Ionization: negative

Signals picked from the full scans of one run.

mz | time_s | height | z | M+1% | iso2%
145.901 | 886 | 8.1e0 | - | - | -
134.897 | 889 | 2.2e1 | - | - | -
101.938 | 889 | 1.1e1 | - | - | -
198.894 | 891 | 2.0e1 | - | - | -
180.942 | 891 | 1.6e1 | - | - | -
146.900 | 892 | 2.3e1 | - | - | -
178.943 | 892 | 1.2e1 | - | - | -
237.870 | 892 | 5.1e0 | - | - | -
262.821 | 893 | 1.5e1 | - | - | -
176.848 | 893 | 1.5e1 | - | - | -
637.161 | 894 | 8.1e0 | - | - | -
174.866 | 895 | 1.4e1 | - | - | -
169.878 | 895 | 1.4e1 | - | - | -
114.938 | 895 | 1.2e1 | - | - | -
841.457 | 895 | 5.1e0 | - | - | -
353.203 | 896 | 2.4e1 | - | - | -
822.518 | 896 | 2.1e1 | - | - | -
169.876 | 896 | 1.4e1 | - | - | -
244.865 | 896 | 1.3e1 | - | - | -
134.894 | 897 | 2.0e1 | - | - | -
201.888 | 897 | 8.2e0 | - | - | -
182.858 | 897 | 5.1e0 | - | - | -
101.934 | 898 | 8.1e0 | - | - | -
136.895 | 899 | 1.1e1 | - | - | -
156.895 | 900 | 2.5e1 | - | - | -
167.877 | 900 | 1.2e1 | - | - | -
306.786 | 900 | 6.1e0 | - | - | -
927.229 | 903 | 1.0e1 | - | - | -
827.554 | 903 | 9.1e0 | - | - | -
176.851 | 904 | 1.6e1 | - | - | -
198.896 | 905 | 1.5e1 | - | - | -
362.744 | 905 | 1.0e1 | - | - | -
239.865 | 905 | 1.0e1 | - | - | -
232.919 | 905 | 6.1e0 | - | - | -
216.857 | 906 | 2.0e1 | - | - | -
240.870 | 906 | 1.8e1 | - | - | -
192.888 | 906 | 6.1e0 | - | - | -
306.779 | 907 | 8.1e0 | - | - | -
118.927 | 908 | 2.4e1 | - | - | -
199.850 | 908 | 2.2e1 | - | - | -
823.532 | 908 | 1.5e1 | - | - | -
125.930 | 908 | 1.4e1 | - | - | -
136.865 | 908 | 4.1e0 | - | - | -
926.246 | 909 | 2.0e1 | - | - | -
238.872 | 909 | 1.9e1 | - | - | -
178.844 | 909 | 1.8e1 | - | - | -
188.883 | 909 | 7.7e0 | - | - | -
200.855 | 910 | 1.9e1 | - | - | -
795.527 | 910 | 1.5e1 | - | - | -
826.565 | 910 | 1.5e1 | - | - | -
169.987 | 911 | 5.1e0 | - | - | -
113.927 | 912 | 2.4e1 | - | - | -
134.865 | 912 | 7.6e0 | - | - | -
258.814 | 913 | 1.8e1 | - | - | -
180.846 | 913 | 1.2e1 | - | - | -
174.863 | 914 | 1.8e1 | - | - | -
125.926 | 914 | 1.1e1 | - | - | -
140.902 | 915 | 1.8e1 | - | - | -
293.175 | 915 | 1.5e1 | - | - | -
236.869 | 915 | 1.2e1 | - | - | -
145.899 | 916 | 1.5e1 | - | - | -
926.228 | 918 | 2.5e1 | - | - | -
457.315 | 918 | 2.4e1 | - | - | -
259.823 | 918 | 1.4e1 | - | - | -
356.716 | 918 | 7.1e0 | - | - | -
176.854 | 919 | 1.7e1 | - | - | -
237.869 | 919 | 1.3e1 | - | - | -
364.757 | 919 | 1.0e1 | - | - | -
102.935 | 919 | 8.1e0 | - | - | -
240.866 | 920 | 1.7e1 | - | - | -
184.885 | 920 | 9.1e0 | - | - | -
325.182 | 922 | 2.3e1 | - | - | -
190.889 | 922 | 1.4e1 | - | - | -
132.870 | 922 | 1.3e1 | - | - | -
258.821 | 922 | 1.2e1 | - | - | -
575.094 | 922 | 6.1e0 | - | - | -
158.890 | 924 | 2.2e1 | - | - | -
113.929 | 924 | 1.9e1 | - | - | -
425.112 | 924 | 1.1e1 | - | - | -
174.862 | 924 | 1.0e1 | - | - | -
239.874 | 924 | 9.2e0 | - | - | -
222.855 | 924 | 6.1e0 | - | - | -
123.903 | 925 | 2.1e1 | - | - | -
142.895 | 925 | 2.1e1 | - | - | -
216.853 | 925 | 1.5e1 | - | - | -
154.946 | 925 | 1.2e1 | - | - | -
122.973 | 925 | 1.1e1 | - | - | -
303.774 | 925 | 6.1e0 | - | - | -
169.875 | 927 | 1.9e1 | - | - | -
182.988 | 927 | 1.4e1 | - | - | -
136.890 | 927 | 1.2e1 | - | - | -
134.866 | 927 | 1.0e1 | - | - | -
101.934 | 928 | 2.2e1 | - | - | -
260.818 | 928 | 1.8e1 | - | - | -
187.890 | 928 | 1.3e1 | - | - | -
325.188 | 931 | 2.5e1 | - | - | -
102.936 | 932 | 9.1e0 | - | - | -
132.867 | 932 | 9.1e0 | - | - | -
471.343 | 932 | 6.1e0 | - | - | -
248.824 | 932 | 4.1e0 | - | - | -
143.900 | 933 | 2.4e1 | - | - | -
200.854 | 933 | 2.4e1 | - | - | -
486.289 | 933 | 1.1e1 | - | - | -
145.897 | 933 | 1.0e1 | - | - | -
1002.263 | 933 | 8.1e0 | - | - | -
176.848 | 934 | 1.9e1 | - | - | -
258.812 | 934 | 1.3e1 | - | - | -
114.936 | 935 | 2.3e1 | - | - | -
267.771 | 935 | 1.0e1 | - | - | -
503.151 | 935 | 6.1e0 | - | - | -
176.883 | 936 | 6.1e0 | - | - | -
148.900 | 937 | 1.3e1 | - | - | -
221.800 | 937 | 1.3e1 | - | - | -
504.162 | 937 | 4.1e0 | - | - | -
261.820 | 938 | 1.2e1 | - | - | -
154.944 | 938 | 9.1e0 | - | - | -
517.133 | 938 | 5.8e0 | - | - | -
169.878 | 939 | 2.1e1 | - | - | -
214.836 | 939 | 1.6e1 | - | - | -
293.185 | 939 | 1.6e1 | - | - | -
245.811 | 939 | 1.1e1 | - | - | -
425.261 | 939 | 9.1e0 | - | - | -
212.838 | 940 | 1.3e1 | - | - | -
1003.241 | 940 | 6.9e0 | - | - | -
575.089 | 942 | 8.4e0 | - | - | -
789.209 | 943 | 1.2e1 | - | - | -
805.205 | 944 | 9.7e0 | - | - | -
132.869 | 945 | 1.5e1 | - | - | -
259.822 | 945 | 1.3e1 | - | - | -
135.897 | 945 | 5.1e0 | - | - | -
118.925 | 946 | 1.9e1 | - | - | -
219.981 | 947 | 6.1e0 | - | - | -
125.900 | 948 | 2.2e1 | - | - | -
102.937 | 948 | 1.0e1 | - | - | -
913.593 | 949 | 1.6e1 | - | - | -
237.868 | 949 | 1.2e1 | - | - | -
122.968 | 949 | 5.1e0 | - | - | -
167.879 | 950 | 1.9e1 | - | - | -
282.788 | 950 | 4.1e0 | - | - | -
136.891 | 951 | 1.5e1 | - | - | -
1001.269 | 951 | 1.5e1 | - | - | -
887.539 | 951 | 1.0e1 | - | - | -
267.779 | 951 | 9.1e0 | - | - | -
425.099 | 951 | 8.1e0 | - | - | -
325.183 | 952 | 2.3e1 | - | - | -
114.936 | 953 | 2.2e1 | - | - | -
198.831 | 953 | 6.1e0 | - | - | -
122.973 | 954 | 7.0e0 | - | - | -
714.191 | 955 | 2.2e1 | - | - | -
218.829 | 955 | 1.1e1 | - | - | -
293.176 | 957 | 2.0e1 | - | - | -
143.899 | 957 | 1.8e1 | - | - | -
140.899 | 957 | 1.5e1 | - | - | -
216.853 | 957 | 1.5e1 | - | - | -
715.182 | 957 | 1.4e1 | - | - | -
325.189 | 958 | 2.4e1 | - | - | -
789.216 | 958 | 1.3e1 | - | - | -
223.804 | 958 | 1.1e1 | - | - | -
132.923 | 958 | 1.1e1 | - | - | -
161.895 | 959 | 2.4e1 | - | - | -
118.929 | 959 | 1.9e1 | - | - | -
142.886 | 959 | 1.6e1 | - | - | -
145.898 | 960 | 9.1e0 | - | - | -
501.124 | 960 | 7.1e0 | - | - | -
125.930 | 962 | 1.4e1 | - | - | -
245.823 | 962 | 1.0e1 | - | - | -
134.865 | 963 | 1.5e1 | - | - | -
140.902 | 963 | 1.2e1 | - | - | -
167.885 | 963 | 1.1e1 | - | - | -
499.375 | 963 | 1.1e1 | - | - | -
154.946 | 963 | 7.1e0 | - | - | -
176.843 | 964 | 1.7e1 | - | - | -
201.854 | 964 | 1.6e1 | - | - | -
637.158 | 964 | 1.3e1 | - | - | -
132.869 | 964 | 1.0e1 | - | - | -
135.904 | 964 | 8.5e0 | - | - | -
178.885 | 964 | 8.1e0 | - | - | -
637.146 | 966 | 1.2e1 | - | - | -
161.891 | 967 | 1.9e1 | - | - | -
236.821 | 967 | 1.3e1 | - | - | -
927.239 | 967 | 1.2e1 | - | - | -
326.189 | 967 | 6.1e0 | - | - | -
425.271 | 967 | 5.1e0 | - | - | -
805.218 | 968 | 1.2e1 | - | - | -
144.925 | 968 | 8.2e0 | - | - | -
215.843 | 968 | 3.2e0 | - | - | -
144.885 | 969 | 2.4e1 | - | - | -
385.713 | 969 | 1.1e1 | - | - | -
278.982 | 969 | 9.1e0 | - | - | -
741.155 | 969 | 5.1e0 | - | - | -
169.879 | 970 | 1.8e1 | - | - | -
190.890 | 970 | 7.1e0 | - | - | -
216.848 | 971 | 2.2e1 | - | - | -
218.823 | 971 | 1.3e1 | - | - | -
486.285 | 971 | 1.2e1 | - | - | -
132.927 | 971 | 9.1e0 | - | - | -
164.893 | 972 | 2.2e1 | - | - | -
367.733 | 972 | 3.0e0 | - | - | -
236.816 | 973 | 1.3e1 | - | - | -
691.521 | 973 | 8.1e0 | - | - | -
